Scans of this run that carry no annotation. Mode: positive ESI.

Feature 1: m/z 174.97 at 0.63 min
83.67;35  106.97;42  120.94;64  120.95;47  126.97;39  138.95;44  156.96;100  158.96;40  172.97;34  174.97;88

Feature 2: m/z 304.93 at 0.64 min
103.12;24  197.89;28  209.87;22  227.88;32  228.87;27  233.90;27  238.89;24  245.90;49  263.90;100  281.91;34

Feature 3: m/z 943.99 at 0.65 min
46.02;12  196.95;21  204.16;22  424.49;33  666.63;14  678.01;8  751.10;29  878.72;21  942.41;19  943.99;100

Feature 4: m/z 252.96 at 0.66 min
174.98;19  184.91;16  198.93;58  199.92;20  216.94;47  230.93;22  234.95;100  240.92;18  241.43;16  252.96;46

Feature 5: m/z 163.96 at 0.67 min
80.03;50  97.97;54  106.97;50  118.93;65  124.98;73  133.98;100  134.94;62  134.98;63  142.98;54  163.95;56

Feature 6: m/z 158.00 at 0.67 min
82.35;37  88.95;58  97.96;52  115.97;48  124.97;100  133.98;48  134.48;53  138.95;52  142.99;80  152.95;38

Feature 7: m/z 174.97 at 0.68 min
88.96;46  126.99;42  138.95;78  140.94;44  142.99;88  143.49;42  156.96;100  158.97;60  170.96;42  174.98;72

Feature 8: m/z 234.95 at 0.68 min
98.46;45  167.91;39  168.93;71  177.92;38  178.92;46  183.90;42  198.93;100  216.93;68  234.95;80  234.96;63

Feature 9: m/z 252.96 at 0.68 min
198.93;81  198.97;21  200.92;50  208.93;20  216.94;74  218.94;31  234.95;100  236.95;29  240.94;22  252.96;30

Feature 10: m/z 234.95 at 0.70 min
111.60;31  168.93;34  178.92;47  178.93;30  192.44;33  197.93;30  198.93;74  200.93;62  216.94;73  234.95;100

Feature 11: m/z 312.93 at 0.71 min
66.08;32  242.92;31  258.89;91  261.41;29  261.93;30  265.89;32  276.90;58  286.89;36  294.92;100  299.91;45

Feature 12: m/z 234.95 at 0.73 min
138.96;38  156.97;31  180.92;44  186.94;61  198.93;61  200.92;49  200.94;32  216.94;54  217.94;28  234.95;100

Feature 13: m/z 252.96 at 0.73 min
127.95;22  180.92;20  198.93;97  199.51;22  200.94;28  208.93;31  216.94;53  234.95;100  235.94;21  252.95;22

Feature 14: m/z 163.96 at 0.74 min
97.97;33  116.97;36  121.93;35  124.97;66  126.48;34  133.98;100  135.16;35  143.49;37  154.96;32  156.96;36

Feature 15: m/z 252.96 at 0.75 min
169.37;21  180.92;27  198.93;76  200.93;23  206.44;21  216.94;42  229.52;25  234.95;100  236.94;27  252.95;29

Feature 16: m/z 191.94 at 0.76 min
116.93;54  134.95;100  134.99;29  142.99;22  152.99;32  155.91;33  156.96;44  158.97;23  170.92;39  176.99;32

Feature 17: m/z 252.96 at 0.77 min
167.91;18  180.92;27  198.93;78  200.93;36  208.93;18  212.93;13  216.94;68  234.95;100  236.95;14  252.96;42

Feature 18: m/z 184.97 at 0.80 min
97.96;33  106.96;39  115.97;64  124.97;100  133.98;57  134.98;26  142.98;52  153.98;28  156.97;35  174.98;30

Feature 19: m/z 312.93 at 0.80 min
77.12;24  212.94;20  225.39;22  234.57;22  239.17;22  251.42;24  253.03;24  258.90;25  276.91;74  294.92;100

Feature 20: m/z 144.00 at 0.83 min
88.96;31  89.46;28  97.96;32  106.97;72  115.97;61  124.98;36  133.98;100  134.48;31  134.95;22  134.98;27

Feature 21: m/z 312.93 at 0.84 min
186.90;30  237.88;32  258.89;63  258.93;30  260.90;46  276.90;100  290.42;31  294.92;35  296.91;49  312.94;37

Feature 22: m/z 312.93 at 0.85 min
67.70;23  117.01;24  240.89;27  258.89;50  271.92;29  276.91;100  277.91;25  294.92;48  296.91;38  312.92;39

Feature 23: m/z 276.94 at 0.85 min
46.63;44  116.93;45  142.97;56  176.86;52  198.93;100  216.95;54  228.97;50  236.95;42  238.92;63  274.91;44

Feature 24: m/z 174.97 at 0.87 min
120.95;41  133.98;19  134.94;30  136.94;19  138.95;87  140.95;27  143.98;20  156.96;72  158.97;41  174.97;100

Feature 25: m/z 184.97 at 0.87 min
104.96;48  106.96;52  107.47;48  115.97;98  124.97;67  133.98;100  134.98;71  135.98;66  138.96;43  174.97;59

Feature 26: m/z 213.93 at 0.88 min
97.96;96  106.97;50  107.96;52  117.97;57  133.98;50  138.97;52  142.98;100  143.98;53  144.98;54  192.98;51

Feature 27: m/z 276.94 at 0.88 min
47.05;34  115.98;30  134.94;40  162.94;30  166.90;35  180.95;67  195.91;33  203.45;41  216.94;100  236.95;57

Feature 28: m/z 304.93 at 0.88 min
188.11;44  198.94;53  216.39;48  227.88;63  234.40;49  234.95;71  263.91;100  265.90;50  276.92;44  282.41;48

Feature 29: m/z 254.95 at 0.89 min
180.92;32  187.45;13  198.93;36  203.94;14  216.94;36  217.95;17  221.92;21  234.95;100  235.95;16  252.95;26

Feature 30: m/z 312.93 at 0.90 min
73.12;27  228.94;28  258.90;40  269.40;29  276.91;100  278.91;28  294.92;61  295.91;33  296.90;28  312.93;30

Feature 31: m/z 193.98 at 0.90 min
71.07;42  108.94;38  121.95;39  132.96;42  134.94;100  142.99;39  155.45;38  173.47;37  173.93;37  186.94;39

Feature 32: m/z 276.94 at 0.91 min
66.84;55  116.94;99  134.94;72  135.95;66  150.29;62  152.96;100  196.92;66  234.95;79  247.92;60  263.90;67

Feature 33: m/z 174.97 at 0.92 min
66.25;50  106.00;48  119.94;55  122.95;42  138.97;57  138.97;91  140.96;71  155.98;46  156.96;100  174.97;90

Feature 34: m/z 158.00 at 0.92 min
58.27;49  89.95;49  97.96;55  115.24;52  124.97;100  125.98;92  126.99;58  133.98;80  134.94;51  152.95;69

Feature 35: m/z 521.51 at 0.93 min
329.48;44  330.48;100  339.98;48  352.35;42  376.14;50  382.93;44  385.13;45  385.48;45  395.98;50  428.85;43

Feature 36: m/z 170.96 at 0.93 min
54.02;57  76.18;52  88.96;55  89.46;59  97.96;54  106.07;53  115.99;59  116.97;67  134.94;100  154.96;55

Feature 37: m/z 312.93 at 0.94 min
136.07;35  234.95;32  238.88;36  244.89;44  252.92;32  258.90;54  259.91;31  273.88;43  276.91;100  296.91;49

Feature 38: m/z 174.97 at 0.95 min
120.96;22  121.10;19  124.98;24  125.00;20  133.98;31  134.94;29  138.95;73  140.95;33  156.96;53  174.97;100

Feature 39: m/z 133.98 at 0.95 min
88.96;39  89.41;29  97.96;35  99.95;34  112.39;18  116.93;56  124.98;100  133.98;42

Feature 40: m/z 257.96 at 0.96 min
94.41;37  112.92;38  133.98;38  158.93;53  184.91;41  190.95;38  200.95;41  216.93;100  221.02;38  237.95;41

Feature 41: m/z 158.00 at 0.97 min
88.95;31  97.96;49  106.96;29  115.97;32  116.93;76  117.97;31  125.47;57  133.98;100  142.99;53  143.48;33

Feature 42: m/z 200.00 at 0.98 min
120.95;56  127.30;37  138.96;48  147.66;34  156.96;100  174.97;34  175.97;46  176.98;59  194.99;34  199.99;39

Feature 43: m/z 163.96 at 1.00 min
93.31;66  97.96;36  98.96;39  106.97;48  115.97;35  116.97;33  120.97;36  124.98;37  133.98;94  142.98;100

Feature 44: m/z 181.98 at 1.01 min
97.96;58  115.97;50  124.97;86  125.48;54  133.98;60  134.48;100  134.94;71  156.96;97  171.97;61  176.99;54

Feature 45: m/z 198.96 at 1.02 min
59.53;34  120.95;50  122.95;46  134.95;45  138.95;69  151.04;32  156.96;100  161.96;32  175.97;32  176.98;62

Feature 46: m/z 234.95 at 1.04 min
51.28;26  94.18;25  138.96;33  180.92;31  186.94;39  198.93;35  199.93;48  209.92;29  216.94;28  234.95;100

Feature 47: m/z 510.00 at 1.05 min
270.37;100  308.90;85  315.85;75  330.36;75  358.33;66  368.80;59  370.89;69  426.85;68  434.03;78  438.86;76

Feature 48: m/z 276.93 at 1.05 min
134.94;53  162.94;28  173.03;28  185.90;25  194.91;36  198.93;100  213.49;31  216.94;45  234.95;47  235.00;25

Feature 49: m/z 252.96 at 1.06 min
158.93;17  180.92;22  183.92;17  198.93;41  199.93;19  200.92;23  201.92;16  216.94;49  234.95;100  235.95;27

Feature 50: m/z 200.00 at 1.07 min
111.44;38  120.95;68  122.95;41  134.94;44  138.95;38  140.59;41  140.96;47  156.97;100  158.97;43  174.97;45

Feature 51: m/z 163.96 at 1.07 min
66.69;75  71.87;61  106.96;60  108.96;59  116.95;70  133.98;100  134.48;59  136.95;62  142.99;76  163.96;60

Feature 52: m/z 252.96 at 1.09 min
134.94;14  180.92;23  185.93;14  194.91;12  198.93;66  200.93;15  216.94;39  218.94;13  234.95;100  252.96;23

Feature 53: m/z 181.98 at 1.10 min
47.02;49  87.09;48  97.96;53  115.97;96  119.45;55  124.98;100  133.98;85  134.03;48  152.95;70  153.93;55

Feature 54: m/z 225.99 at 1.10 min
115.97;37  120.95;64  138.96;77  150.10;48  156.97;100  173.13;38  174.99;39  180.08;46  200.95;40  212.93;48

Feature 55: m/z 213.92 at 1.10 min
88.95;28  115.97;50  124.97;43  125.97;27  133.98;100  134.48;28  134.94;37  134.98;56  154.96;27  163.96;27

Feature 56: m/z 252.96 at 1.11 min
120.95;18  180.92;32  183.92;24  198.93;87  208.92;34  216.94;67  234.95;100  235.95;31  252.95;24  252.97;29

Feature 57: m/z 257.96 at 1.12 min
98.97;44  130.94;51  132.92;41  151.93;41  178.75;44  193.38;45  200.93;60  234.95;50  236.95;100  237.95;41

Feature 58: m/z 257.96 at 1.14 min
152.96;100  158.92;44  175.99;43  198.93;41  201.10;49  218.94;45  224.89;48  234.96;47  236.95;50  236.99;55

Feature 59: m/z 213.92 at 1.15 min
97.96;51  106.96;87  115.97;52  125.98;48  127.94;50  133.98;91  134.48;48  136.95;74  154.95;50  163.97;100

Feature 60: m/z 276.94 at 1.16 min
53.59;42  101.91;44  116.94;55  180.92;44  199.41;53  202.90;44  202.98;62  216.94;43  232.93;44  234.95;100

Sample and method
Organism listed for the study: Actinomyces
Mass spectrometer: maXis
Data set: ICBG Stuffs Upload
